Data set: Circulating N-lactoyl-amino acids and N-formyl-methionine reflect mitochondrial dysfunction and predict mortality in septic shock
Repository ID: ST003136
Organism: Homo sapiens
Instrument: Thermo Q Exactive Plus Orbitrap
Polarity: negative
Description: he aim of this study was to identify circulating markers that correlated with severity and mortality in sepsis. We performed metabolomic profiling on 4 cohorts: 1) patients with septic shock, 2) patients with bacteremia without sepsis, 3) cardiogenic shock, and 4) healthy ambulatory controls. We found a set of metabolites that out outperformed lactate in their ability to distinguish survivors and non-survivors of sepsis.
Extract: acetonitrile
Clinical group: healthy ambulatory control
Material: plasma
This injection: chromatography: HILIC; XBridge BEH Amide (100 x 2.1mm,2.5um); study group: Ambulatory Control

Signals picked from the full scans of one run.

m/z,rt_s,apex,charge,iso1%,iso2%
274.124,332,4.3e5,-,-,-
289.003,332,4.2e5,-,-,-
175.012,332,3.9e5,-,-,-
416.005,332,3.9e5,-,-,-
170.033,332,3.9e5,-,-,-
147.017,332,3.8e5,-,-,-
157.012,332,3.6e5,-,-,-
538.924,332,3.2e5,-,-,-
144.007,332,3.2e5,-,-,-
92.048,332,3.1e5,-,-,-
90.045,332,3.1e5,-,-,-
612.972,332,3.0e5,-,-,-
326.940,332,2.8e5,-,-,-
89.038,332,2.7e5,-,-,-
172.002,332,2.7e5,-,-,-
718.847,332,2.6e5,-,-,-
244.994,332,2.5e5,-,-,-
535.915,332,2.5e5,-,-,-
241.984,332,2.4e5,-,-,-
323.930,332,2.3e5,-,-,-
205.090,332,2.2e5,-,-,-
219.038,332,2.2e5,-,-,-
424.917,332,2.1e5,-,-,-
442.946,332,2.1e5,-,-,-
88.068,332,2.0e5,-,-,-
219.051,332,1.9e5,-,-,-
344.969,332,1.9e5,-,-,-
707.938,332,1.8e5,-,-,-
481.928,332,1.8e5,-,-,-
484.938,332,1.8e5,-,-,-
421.907,332,1.8e5,-,-,-
139.994,332,1.7e5,-,-,-
715.838,332,1.6e5,-,-,-
187.014,332,1.6e5,-,-,-
439.936,332,1.6e5,-,-,-
88.012,332,1.5e5,-,-,-
620.870,332,1.5e5,-,-,-
776.889,332,1.5e5,-,-,-
519.883,332,1.4e5,-,-,-
95.025,332,1.4e5,-,-,-
222.048,332,1.3e5,-,-,-
258.964,332,1.2e5,-,-,-
644.800,332,1.2e5,-,-,-
288.984,332,1.1e5,-,-,-
122.960,332,9.2e4,-,-,-
119.046,332,8.7e4,-,-,-
579.903,332,8.5e4,-,-,-
88.037,334,2.4e5,-,-,-
522.893,334,1.4e5,-,-,-
391.896,334,7.0e4,-,-,-
271.114,335,4.9e5,-,-,-
263.094,335,4.8e5,-,-,-
277.134,335,4.3e5,-,-,-
260.084,335,3.7e5,-,-,-
168.078,335,2.4e5,-,-,-
214.956,335,2.2e5,-,-,-
240.952,335,1.4e5,-,-,-
134.944,335,1.1e5,-,-,-
213.039,335,1.0e5,-,-,-
199.038,335,9.9e4,-,-,-
115.051,335,9.4e4,-,-,-
141.955,335,7.5e4,-,-,-
491.860,335,7.3e4,-,-,-
592.831,335,6.2e4,-,-,-
99.976,335,5.8e4,-,-,-
238.093,336,3.1e5,-,-,-
221.031,336,2.7e5,-,-,-
196.926,336,1.9e5,-,-,-
248.000,336,1.8e5,-,-,-
267.090,336,1.2e5,-,-,-
266.055,336,9.4e4,-,-,-
144.067,336,5.9e4,-,-,-
125.024,336,5.8e4,-,-,-
110.036,336,4.7e4,-,-,-
256.236,336,4.2e4,-,-,-
271.070,337,3.3e5,-,-,-
201.124,337,2.4e5,-,-,-
350.869,337,2.3e5,-,-,-
265.075,337,1.7e5,-,-,-
211.075,337,1.7e5,-,-,-
296.882,337,1.7e5,-,-,-
116.046,337,1.5e5,-,-,-
448.846,337,1.5e5,-,-,-
394.859,337,1.4e5,-,-,-
215.015,337,1.1e5,-,-,-
352.867,337,7.9e4,-,-,-
492.836,337,7.0e4,-,-,-
120.038,337,6.8e4,-,-,-
234.976,337,6.2e4,-,-,-
199.170,337,5.4e4,-,-,-
628.769,337,3.6e4,-,-,-
100.965,337,3.3e4,-,-,-
105.019,338,5.2e5,-,-,-
85.004,338,4.9e5,-,-,-
252.892,338,4.8e5,-,-,-
116.960,338,4.4e5,-,-,-
286.060,338,4.3e5,1,9,-
292.080,338,2.6e5,-,-,-
214.960,338,1.2e5,-,-,-
109.041,338,8.9e4,-,-,-
115.984,338,7.9e4,-,-,-
97.965,338,7.9e4,-,-,-
106.041,338,7.9e4,-,-,-
411.982,338,7.9e4,-,-,-
177.040,338,6.7e4,-,-,-
124.040,338,6.5e4,-,-,-
145.062,338,6.0e4,-,-,-
138.020,338,5.4e4,-,-,-
199.001,339,7.4e5,-,-,-
327.152,339,6.7e5,-,-,-
94.981,339,6.1e5,-,-,-
318.096,339,5.3e5,-,-,-
212.160,339,4.0e5,-,-,-
203.104,339,3.8e5,-,-,-
150.023,339,3.1e5,-,-,-
303.131,339,1.6e5,-,-,-
296.978,339,1.2e5,-,-,-
394.955,339,1.2e5,-,-,-
314.005,339,9.7e4,-,-,-
72.970,339,8.8e4,-,-,-
84.009,339,7.0e4,-,-,-
134.047,339,6.1e4,-,-,-
83.014,339,5.2e4,-,-,-
134.036,339,3.6e4,-,-,-
218.007,341,8.3e5,-,-,-
119.035,341,7.5e5,-,-,-
174.017,341,7.2e5,-,-,-
236.861,341,5.2e5,-,-,-
160.949,341,3.3e5,-,-,-
197.033,341,3.2e5,-,-,-
95.986,341,1.5e5,-,-,-
219.002,341,1.1e5,-,-,-
114.936,341,8.1e4,-,-,-
143.071,341,4.2e4,-,-,-
87.020,341,4.1e4,-,-,-
117.019,342,3.6e5,-,-,-
91.030,342,2.4e5,-,-,-
96.009,342,1.2e5,-,-,-
162.049,342,8.7e4,-,-,-
112.040,342,6.9e4,-,-,-
132.067,343,8.1e5,-,-,-
259.091,343,6.9e5,-,-,-
294.960,343,3.0e5,-,-,-
254.053,343,2.8e5,-,-,-
196.983,344,6.9e5,-,-,-
426.961,344,3.5e5,-,-,-
364.060,345,7.4e5,-,-,-
664.983,345,4.7e5,-,-,-
255.057,345,4.2e5,-,-,-
508.964,345,3.8e5,-,-,-
198.027,345,3.8e5,-,-,-
252.046,345,3.8e5,-,-,-
362.033,345,3.0e5,-,-,-
196.020,345,2.9e5,-,-,-
114.017,345,2.1e5,-,-,-
140.905,345,1.8e5,-,-,-
648.046,346,6.9e5,-,-,-
223.029,346,6.8e5,-,-,-
650.053,346,6.5e5,-,-,-
732.056,346,5.1e5,-,-,-
97.027,346,3.4e5,-,-,-
730.050,346,3.2e5,-,-,-
70.340,348,7.1e5,-,-,-
590.968,348,6.0e5,-,-,-
768.021,348,5.4e5,-,-,-
533.991,348,4.7e5,-,-,-
672.971,348,4.2e5,-,-,-
809.022,348,3.5e5,-,-,-
645.016,348,2.9e5,-,-,-
96.759,348,2.8e5,-,-,-
746.986,348,2.5e5,-,-,-
895.018,348,2.4e5,-,-,-
836.977,348,2.2e5,-,-,-
498.055,348,1.9e5,-,-,-
705.985,348,1.9e5,-,-,-
387.279,348,1.5e5,-,-,-
223.011,349,8.4e5,-,-,-
127.997,349,7.4e5,-,-,-
387.006,349,6.8e5,-,-,-
537.016,349,5.6e5,-,-,-
850.023,349,5.4e5,-,-,-
739.501,349,4.5e5,-,-,-
686.018,349,4.2e5,-,-,-
754.973,349,3.7e5,-,-,-
171.028,349,3.3e5,-,-,-
751.482,349,3.2e5,-,-,-
780.503,349,2.9e5,-,-,-
920.546,349,2.6e5,-,-,-
305.199,349,2.1e5,-,-,-
73.002,349,1.9e5,-,-,-
79.450,349,1.6e5,-,-,-
779.999,350,8.1e5,-,-,-
70.340,350,7.4e5,-,-,-
305.000,350,5.7e5,-,-,-
813.016,350,4.6e5,-,-,-
469.057,350,4.6e5,-,-,-
79.451,350,4.0e5,-,-,-
860.995,350,3.9e5,-,-,-
386.993,350,3.7e5,-,-,-
305.052,350,3.5e5,-,-,-
